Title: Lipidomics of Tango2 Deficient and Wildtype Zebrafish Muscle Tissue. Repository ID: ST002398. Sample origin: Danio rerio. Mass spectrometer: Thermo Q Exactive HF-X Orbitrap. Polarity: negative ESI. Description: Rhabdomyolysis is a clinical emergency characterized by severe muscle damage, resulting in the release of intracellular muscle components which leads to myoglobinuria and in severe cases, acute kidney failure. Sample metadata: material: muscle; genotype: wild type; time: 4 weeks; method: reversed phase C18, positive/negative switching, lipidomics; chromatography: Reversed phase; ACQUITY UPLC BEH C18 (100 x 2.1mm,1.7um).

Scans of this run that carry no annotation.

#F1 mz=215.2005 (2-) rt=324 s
125.8725 (100), 157.8625 (27), 194.9877 (9), 126.8804 (8), 182.8600 (5), 166.9920 (5), 219.1231 (4), 170.8706 (4), 122.8934 (3)

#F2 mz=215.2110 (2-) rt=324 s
125.8724 (100), 157.8625 (28), 194.9881 (8), 126.8802 (8), 182.8593 (5), 166.9922 (5), 170.8704 (4), 219.1157 (4), 122.8934 (4), 128.9951 (3)

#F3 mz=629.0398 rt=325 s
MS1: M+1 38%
629.0393 (100), 60.9304 (3), 609.0376 (2), 70.8805 (2), 114.1213 (1), 160.1330 (1)

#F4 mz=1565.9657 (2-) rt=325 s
219.1443 (100), 219.1182 (80), 122.7158 (39), 109.1275 (39), 412.9483 (36), 310.5157 (34), 568.7861 (34), 136.3418 (33), 160.4027 (32), 113.7429 (31), 123.0665 (31), 181.7889 (28)

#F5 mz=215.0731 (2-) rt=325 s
125.8725 (100), 157.8626 (27), 194.9874 (11), 182.8593 (9), 126.8803 (7), 166.9922 (6), 170.8703 (5), 122.8938 (5), 219.1654 (4), 195.0068 (3)

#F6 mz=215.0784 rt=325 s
3579.6228 (100), 3580.9822 (92), 2294.6245 (84), 1132.3717 (79), 1987.9231 (78), 527.7565 (62)

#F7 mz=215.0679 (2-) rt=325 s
125.8724 (100), 157.8624 (25), 194.9879 (11), 126.8802 (9), 182.8584 (7), 166.9925 (6), 170.8706 (4), 122.8935 (4), 219.1127 (4), 215.0696 (4), 186.8975 (3), 153.1280 (3)

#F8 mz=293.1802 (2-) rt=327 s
293.1798 (100), 96.9592 (53), 217.2632 (6), 252.9904 (3)

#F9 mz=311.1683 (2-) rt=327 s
311.1694 (100), 290.9848 (16), 183.0117 (10), 217.2679 (6), 217.2322 (5), 301.6547 (4), 271.0012 (4), 54.7159 (2), 285.2544 (2), 301.7223 (2), 60.6405 (2), 125.8726 (2), 217.2048 (2), 60.9226 (2)

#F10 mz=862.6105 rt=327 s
219.0605 (100), 213.0143 (89)

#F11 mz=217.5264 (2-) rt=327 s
127.8695 (100), 159.8594 (26), 172.9926 (17), 128.8775 (9), 145.0267 (8), 181.8983 (6), 172.8673 (5), 158.8462 (3)

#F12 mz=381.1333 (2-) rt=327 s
381.1357 (100), 216.4216 (26), 96.9592 (14), 208.0759 (14), 154.0531 (13), 240.0661 (11), 340.9897 (11), 126.8805 (8), 360.9989 (5), 125.8728 (5), 60.6943 (4), 300.9890 (4), 59.1229 (3), 170.6365 (3)

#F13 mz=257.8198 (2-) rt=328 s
221.8425 (100), 219.8455 (47)

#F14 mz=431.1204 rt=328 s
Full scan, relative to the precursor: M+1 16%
231.0752 (100), 199.0374 (55), 173.0581 (45), 431.1211 (21), 411.0052 (11), 162.8389 (11), 390.9914 (8), 60.9240 (6), 57.0086 (5), 171.0561 (5), 60.9207 (5), 231.0128 (4), 350.9888 (4), 211.0685 (4)

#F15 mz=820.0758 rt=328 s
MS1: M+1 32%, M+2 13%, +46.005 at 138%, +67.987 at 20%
820.0723 (100), 305.2507 (19), 503.2050 (17), 352.0706 (13), 124.9934 (13)

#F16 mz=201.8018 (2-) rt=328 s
164.8357 (100), 201.8019 (93), 166.8327 (31), 219.8455 (13), 159.8934 (10), 141.8675 (7), 159.8782 (4), 184.8766 (4)

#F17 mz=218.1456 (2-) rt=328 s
127.8695 (100), 159.8596 (28), 128.8777 (9), 174.9899 (6), 181.8971 (6), 172.8673 (4), 158.8461 (4)

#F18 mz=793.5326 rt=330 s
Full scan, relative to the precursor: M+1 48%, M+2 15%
279.2334 (100), 793.5314 (45), 513.2896 (8), 218.1985 (6), 218.1732 (5), 96.9593 (4)

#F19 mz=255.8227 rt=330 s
219.8455 (100)

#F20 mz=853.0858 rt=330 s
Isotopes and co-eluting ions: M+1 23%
853.0842 (100), 60.9233 (67), 702.4153 (27), 138.1365 (25), 524.7275 (24), 242.9874 (22), 240.1915 (22), 303.0374 (22), 825.3159 (21), 688.3142 (21)

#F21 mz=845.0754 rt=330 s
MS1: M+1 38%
60.9199 (100), 845.0720 (98), 702.3171 (62), 514.8491 (42), 134.1059 (41), 280.8427 (41), 108.0018 (40), 129.0213 (37)

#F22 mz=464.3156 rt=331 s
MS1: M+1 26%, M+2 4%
464.3152 (100), 78.9581 (75), 196.0379 (70), 140.0112 (52), 267.2699 (48), 403.2637 (6), 152.9955 (6), 160.8418 (4), 122.0005 (3), 96.9593 (3)

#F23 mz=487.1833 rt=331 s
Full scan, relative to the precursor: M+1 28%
259.1067 (100), 487.1841 (64), 73.0397 (62), 414.1667 (21), 219.0280 (15), 125.8726 (10), 85.0398 (8), 164.8354 (7), 173.0582 (6), 426.9874 (5), 126.8802 (5), 160.8409 (4), 301.1182 (4), 214.0129 (3)

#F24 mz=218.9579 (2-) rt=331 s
160.8417 (100), 174.9896 (69), 201.8348 (41), 129.8667 (36), 178.9926 (35), 199.0010 (30), 198.9807 (26), 170.9867 (22), 202.8867 (21), 184.8763 (19), 201.8786 (17), 175.0370 (16), 190.9925 (14), 158.8926 (13)

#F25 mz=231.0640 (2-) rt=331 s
231.0639 (100), 159.0422 (45), 184.9502 (41), 167.0672 (35), 127.8695 (19), 210.9991 (17), 99.9246 (14), 190.9930 (14), 175.9414 (13), 187.9419 (10), 186.9337 (9), 156.9546 (9), 116.9277 (9), 187.0734 (9)

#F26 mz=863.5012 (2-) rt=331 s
301.6577 (100), 60.9196 (59), 213.0142 (46), 701.6084 (41), 701.4890 (41), 462.0865 (32), 82.7409 (31), 294.8238 (31), 122.7285 (30), 110.2078 (27), 111.3407 (27)

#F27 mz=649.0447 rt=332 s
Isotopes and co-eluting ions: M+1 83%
649.0464 (100), 435.0229 (23), 215.9759 (14), 629.0365 (4), 347.0115 (3), 213.0148 (3), 367.0185 (3), 301.7040 (2), 215.9509 (2), 387.0242 (2), 609.0118 (2), 580.0505 (2), 501.0191 (2), 267.2177 (1)

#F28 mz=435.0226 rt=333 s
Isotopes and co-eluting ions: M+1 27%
435.0232 (100), 415.0206 (3), 327.0048 (2), 347.0107 (2), 367.0178 (1), 374.9904 (1), 395.0054 (1), 194.2482 (1), 128.8764 (1)

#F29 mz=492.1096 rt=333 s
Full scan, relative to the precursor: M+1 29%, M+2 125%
220.8533 (100), 216.1233 (64), 456.1338 (60), 160.8416 (58), 162.8383 (41), 202.8869 (19), 492.1130 (14), 164.8353 (10), 184.8766 (10), 202.8436 (9), 217.8650 (8), 64.0514 (8), 290.6888 (6), 182.1029 (6)

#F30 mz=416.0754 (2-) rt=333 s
160.8416 (100), 162.8384 (12), 218.6950 (10), 382.0247 (4), 381.1079 (4), 128.8769 (3), 396.0170 (3)

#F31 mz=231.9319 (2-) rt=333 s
127.8695 (100), 175.9415 (75), 99.9249 (73), 115.9199 (51), 187.9419 (51), 186.9342 (42), 143.9513 (37), 116.9280 (33), 181.8973 (32), 100.9327 (32), 142.9438 (29), 159.8592 (22), 129.9361 (21), 218.7014 (18)

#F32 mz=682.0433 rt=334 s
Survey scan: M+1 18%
453.0339 (100), 682.0425 (41), 213.0140 (35), 143.0105 (17), 650.0545 (10), 229.0095 (6), 160.8420 (5), 153.1905 (4), 239.0123 (4), 61.9896 (3)

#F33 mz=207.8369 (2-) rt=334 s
127.8695 (100), 125.8725 (55), 162.8386 (42), 163.8465 (39), 159.8595 (26), 157.8625 (12), 207.8385 (5), 219.0314 (3)

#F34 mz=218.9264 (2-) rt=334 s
160.8417 (100), 174.9896 (54), 201.8349 (44), 129.8665 (28), 198.9814 (26), 198.9995 (24), 202.8869 (20), 184.8766 (20), 170.9868 (20), 178.9925 (20), 190.9918 (18), 201.8793 (13), 158.8922 (13), 127.8693 (11)

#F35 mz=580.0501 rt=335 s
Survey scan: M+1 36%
580.0502 (100), 367.0357 (7), 560.0433 (3), 301.7028 (2), 559.0337 (2), 491.0458 (1), 60.9243 (1), 511.0436 (1), 60.9215 (1), 507.3190 (1), 485.4646 (1), 319.9777 (1), 156.1425 (1), 95.9912 (1)

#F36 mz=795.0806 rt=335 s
279.2333 (100), 280.2362 (54), 795.0792 (33), 219.1171 (31), 289.2825 (11), 60.0914 (11), 78.0186 (10), 643.8023 (10), 213.0141 (10)

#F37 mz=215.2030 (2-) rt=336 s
125.8724 (100), 157.8625 (27), 194.9876 (9), 126.8805 (7), 182.8593 (6), 166.9923 (5), 170.8704 (4), 122.8934 (4)

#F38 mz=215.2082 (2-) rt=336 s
125.8724 (100), 157.8626 (24), 194.9872 (9), 126.8800 (8), 182.8578 (6), 219.1256 (5), 122.8933 (4), 166.9923 (4), 170.8705 (3)

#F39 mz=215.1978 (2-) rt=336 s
125.8724 (100), 157.8624 (28), 194.9872 (9), 126.8802 (9), 182.8590 (6), 166.9923 (5), 170.8708 (4), 122.8933 (3)

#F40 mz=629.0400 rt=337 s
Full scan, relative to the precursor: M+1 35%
629.0397 (100), 215.0724 (13), 215.0358 (4), 60.9269 (3), 60.9236 (3), 609.0303 (2), 215.0085 (2), 160.8423 (2), 215.1024 (2), 215.1315 (2), 162.8386 (2), 126.0511 (2), 54.9776 (1)

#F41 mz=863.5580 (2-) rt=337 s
219.1255 (100), 435.0198 (94), 347.0090 (45), 650.0550 (42), 580.0444 (40), 219.1476 (31), 407.0279 (30), 1105.7737 (30), 1268.8458 (29), 367.0162 (28), 213.0127 (28)

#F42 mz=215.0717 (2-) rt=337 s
125.8725 (100), 157.8625 (28), 194.9872 (10), 182.8597 (10), 126.8800 (9), 166.9926 (5), 219.1369 (5), 170.8703 (4), 122.8937 (4), 195.0066 (3), 128.9949 (3)

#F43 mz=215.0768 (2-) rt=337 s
125.8725 (100), 157.8627 (27), 194.9871 (11), 182.8595 (8), 126.8804 (8), 166.9930 (5), 122.8934 (5), 219.1196 (4), 170.8704 (4), 195.0064 (3), 159.0420 (3)

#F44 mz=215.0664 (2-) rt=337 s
125.8725 (100), 157.8626 (27), 194.9872 (10), 182.8593 (8), 126.8806 (7), 166.9927 (5), 219.1239 (4), 122.8936 (4), 170.8704 (4), 128.9947 (3), 153.1277 (3)

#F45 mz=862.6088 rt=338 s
213.0145 (100), 764.4949 (52), 218.0203 (52), 137.0534 (49), 622.1708 (48), 62.0782 (48), 295.7390 (47), 471.3080 (44), 132.0945 (43)

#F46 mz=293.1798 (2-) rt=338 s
293.1799 (100), 96.9592 (47), 252.9892 (4), 217.5189 (3), 272.9968 (3), 301.7017 (2), 103.9192 (1)

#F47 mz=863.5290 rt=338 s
213.0147 (100), 60.9290 (49), 701.6400 (43), 435.0305 (41), 320.8494 (32), 496.9156 (31), 243.7939 (31), 671.3751 (30), 74.0540 (29), 487.2355 (29), 203.9811 (27)

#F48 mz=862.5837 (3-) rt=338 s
710.1465 (100), 710.2762 (100)

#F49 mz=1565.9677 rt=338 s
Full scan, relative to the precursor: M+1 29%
710.3004 (100), 710.4211 (87), 1493.8818 (73), 1202.0334 (65), 391.6279 (57), 564.5018 (56), 373.2231 (51)

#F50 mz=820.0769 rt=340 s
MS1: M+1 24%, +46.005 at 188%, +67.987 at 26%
820.0740 (100), 216.0118 (84), 215.9848 (60), 305.2494 (41), 288.2444 (16), 201.9628 (14), 220.8978 (13), 113.0452 (12)

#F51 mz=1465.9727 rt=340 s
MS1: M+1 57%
709.1459 (100), 1305.9944 (75), 622.2355 (71), 1063.7709 (65), 1400.8483 (65), 777.6348 (65), 449.2271 (63), 772.3792 (59), 200.2563 (59), 709.3292 (59), 896.6100 (55)

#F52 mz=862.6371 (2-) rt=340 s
219.5216 (100), 213.0155 (91), 219.4993 (53), 435.0229 (46), 60.5583 (45), 390.7053 (34), 580.0470 (32), 112.6247 (30), 173.8888 (28), 87.6618 (28), 238.9541 (27), 173.8205 (26)

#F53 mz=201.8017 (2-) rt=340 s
164.8357 (100), 201.8019 (84), 166.8328 (29), 159.8934 (9), 141.8676 (8), 219.8455 (7), 159.8782 (4)

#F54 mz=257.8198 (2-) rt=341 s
221.8425 (100), 219.8455 (47)

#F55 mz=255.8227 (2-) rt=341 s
219.8455 (100)

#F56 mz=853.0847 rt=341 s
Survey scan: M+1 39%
216.1035 (100), 853.0837 (40), 666.4116 (10), 191.2346 (9), 211.0545 (9), 66.9245 (9)

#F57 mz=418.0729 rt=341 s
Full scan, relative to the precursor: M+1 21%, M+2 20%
162.8386 (100), 418.0759 (32), 215.7931 (18), 160.8417 (4)

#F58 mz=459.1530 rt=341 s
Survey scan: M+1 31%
245.0908 (100), 459.1526 (29), 215.7840 (17)

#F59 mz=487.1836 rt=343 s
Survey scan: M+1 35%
259.1066 (100), 73.0397 (80), 487.1837 (67), 219.0247 (12), 173.0585 (11), 85.0397 (10), 414.1657 (7), 125.8725 (7), 160.8420 (6), 426.9808 (4), 79.0351 (4), 62.9761 (3), 85.0849 (3)

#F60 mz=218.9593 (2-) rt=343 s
160.8416 (100), 174.9895 (47), 201.8350 (31), 178.9932 (22), 198.9994 (20), 129.8664 (19), 198.9821 (18), 170.9868 (16), 202.8872 (14), 190.9919 (13), 201.8788 (13), 184.8761 (12), 175.0369 (10), 154.9916 (8)

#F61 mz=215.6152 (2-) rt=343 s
125.8724 (100), 157.8626 (29), 126.8803 (8), 194.9873 (5), 170.8698 (4)

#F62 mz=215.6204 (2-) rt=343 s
125.8725 (100), 157.8626 (25), 126.8803 (7), 194.9883 (5), 170.8703 (3)

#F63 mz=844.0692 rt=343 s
60.9190 (100), 329.2482 (62), 701.9282 (61), 346.9131 (41), 86.1194 (40), 454.0040 (40), 272.1742 (40), 80.8978 (38), 406.0801 (36)

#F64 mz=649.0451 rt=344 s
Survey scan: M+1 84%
649.0457 (100), 435.0235 (19), 216.1144 (13), 347.0135 (4), 629.0383 (4), 213.0144 (4), 436.0278 (2), 387.0232 (2), 434.0273 (2), 218.7777 (1), 105.0031 (1), 177.1220 (1), 321.3223 (1)

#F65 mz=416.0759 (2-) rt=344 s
160.8416 (100), 416.0777 (30), 215.5849 (9), 381.1065 (4)

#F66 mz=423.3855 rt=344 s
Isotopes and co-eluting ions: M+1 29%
423.3854 (100), 218.1066 (9), 402.9882 (3), 382.9939 (2), 168.0079 (2), 312.7751 (1), 337.6923 (1), 50.9542 (1)

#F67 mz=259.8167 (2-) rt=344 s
221.8425 (100), 223.8395 (59), 218.1033 (4)

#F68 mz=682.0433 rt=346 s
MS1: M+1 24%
453.0332 (100), 682.0440 (50), 213.0137 (43), 215.9780 (31), 143.0110 (19), 215.9522 (14), 650.0594 (14), 239.0137 (6), 92.9948 (5), 66.9728 (4)

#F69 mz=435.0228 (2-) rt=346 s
435.0232 (100), 215.5894 (8), 327.0051 (2), 347.0105 (2), 415.0169 (1), 395.0117 (1), 60.7927 (1), 301.6548 (1), 302.6516 (1), 196.6721 (1), 65.2259 (1), 79.8421 (1), 60.7898 (1), 128.8441 (1)

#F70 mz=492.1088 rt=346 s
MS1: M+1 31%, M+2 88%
160.8417 (100), 220.8536 (63), 456.1331 (37), 162.8384 (13), 202.8873 (9), 184.8767 (8), 202.8433 (7), 164.8375 (5), 167.1068 (4), 169.0648 (4), 117.9748 (4)

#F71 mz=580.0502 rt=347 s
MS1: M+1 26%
580.0502 (100), 367.0353 (8), 559.0387 (2), 301.7043 (2), 560.0367 (1), 60.9247 (1), 491.0464 (1), 60.9216 (1), 112.0596 (1), 262.2402 (1), 442.7268 (1), 223.7443 (1), 331.1788 (1), 245.8080 (1)

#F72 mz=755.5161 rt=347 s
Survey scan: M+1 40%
241.2173 (100), 755.5134 (48), 219.1136 (32), 219.1387 (23), 113.9833 (14), 238.7755 (13), 95.8910 (12), 108.8916 (11)

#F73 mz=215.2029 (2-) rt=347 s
125.8725 (100), 157.8626 (27), 194.9872 (14), 182.8593 (12), 166.9922 (8), 126.8806 (8), 170.8703 (4), 122.8933 (4), 128.9948 (4), 195.0074 (4), 219.1416 (3), 153.1281 (3)

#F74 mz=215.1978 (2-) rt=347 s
125.8725 (100), 157.8626 (27), 194.9871 (18), 216.7079 (13), 182.8592 (12), 166.9924 (9), 126.8803 (8), 195.0070 (5), 128.9950 (4), 122.8930 (4), 197.1177 (4), 170.8702 (4), 159.0419 (3), 60.6756 (3)

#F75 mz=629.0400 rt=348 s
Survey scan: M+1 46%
629.0401 (100), 219.1392 (7), 481.0089 (4), 137.9616 (2), 355.8229 (2), 128.0091 (2), 345.9919 (2), 353.0092 (2)

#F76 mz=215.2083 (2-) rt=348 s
125.8725 (100), 157.8626 (28), 182.8591 (23), 194.9875 (20), 166.9924 (13), 126.8801 (8), 219.1377 (6), 128.9953 (5), 195.0069 (5), 122.8934 (4), 170.8704 (4), 153.1277 (4), 186.8977 (4), 159.0423 (4)

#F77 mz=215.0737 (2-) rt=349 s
125.8725 (100), 182.8590 (29), 157.8626 (28), 194.9875 (22), 166.9926 (13), 195.0073 (7), 126.8806 (7), 159.0426 (6), 122.8936 (6), 153.1284 (6), 219.1219 (5), 128.9953 (5), 186.8979 (4), 170.8705 (4)

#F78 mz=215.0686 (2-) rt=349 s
125.8724 (100), 182.8587 (31), 157.8626 (28), 194.9873 (26), 166.9927 (15), 128.9951 (8), 126.8803 (8), 195.0068 (8), 197.1183 (6), 122.8936 (6), 170.8708 (5), 215.0694 (5), 60.9203 (5), 153.1273 (5)

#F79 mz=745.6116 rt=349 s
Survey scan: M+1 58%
60.9178 (100), 702.0832 (98), 60.9206 (84), 364.6631 (70), 275.9086 (65), 324.9846 (65), 494.5224 (65), 96.9473 (57)

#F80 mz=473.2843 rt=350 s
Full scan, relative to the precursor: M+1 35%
473.2830 (100), 205.1597 (6), 432.9921 (2), 60.9275 (2), 60.9244 (2), 457.2524 (1)

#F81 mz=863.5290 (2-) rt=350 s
435.0181 (100), 213.0133 (43), 629.0349 (43), 1650.6913 (40)

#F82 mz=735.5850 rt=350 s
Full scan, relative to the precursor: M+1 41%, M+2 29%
216.0255 (100), 216.0508 (24), 670.1771 (13), 238.0336 (12)

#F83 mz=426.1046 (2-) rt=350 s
125.8724 (100), 381.1067 (60), 157.8627 (31), 216.0165 (17), 126.8803 (16), 378.1265 (5), 426.1055 (5), 60.7343 (4), 216.0426 (4)

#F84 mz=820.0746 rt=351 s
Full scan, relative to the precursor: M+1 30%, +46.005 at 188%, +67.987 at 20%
820.0759 (100), 215.9907 (62), 305.2503 (27), 216.0164 (9), 275.3319 (7), 363.0985 (7)

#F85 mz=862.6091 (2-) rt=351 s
216.2578 (100), 213.0150 (39), 216.2322 (31), 60.7160 (17), 60.7131 (15), 95.4164 (14), 783.8499 (14)

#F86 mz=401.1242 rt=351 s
162.8930 (100), 401.1236 (73), 217.2639 (14), 255.2333 (9), 161.8940 (7), 313.1841 (7), 340.9889 (6), 144.8710 (6), 360.9952 (5)

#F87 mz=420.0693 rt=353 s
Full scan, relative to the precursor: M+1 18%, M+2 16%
164.8357 (100), 420.0702 (37), 162.8387 (7)

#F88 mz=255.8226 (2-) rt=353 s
219.8455 (100)

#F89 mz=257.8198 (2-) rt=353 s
221.8425 (100), 219.8455 (46)

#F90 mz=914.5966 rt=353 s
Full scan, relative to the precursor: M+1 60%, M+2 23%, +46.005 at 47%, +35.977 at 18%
219.0937 (100), 347.2596 (73), 327.2339 (57), 283.2403 (38), 263.0025 (29), 456.4410 (29), 131.1221 (24)

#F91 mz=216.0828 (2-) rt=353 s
125.8725 (100), 157.8626 (28), 126.8807 (8), 172.9924 (7), 219.0914 (5), 170.8703 (4), 184.8580 (3)
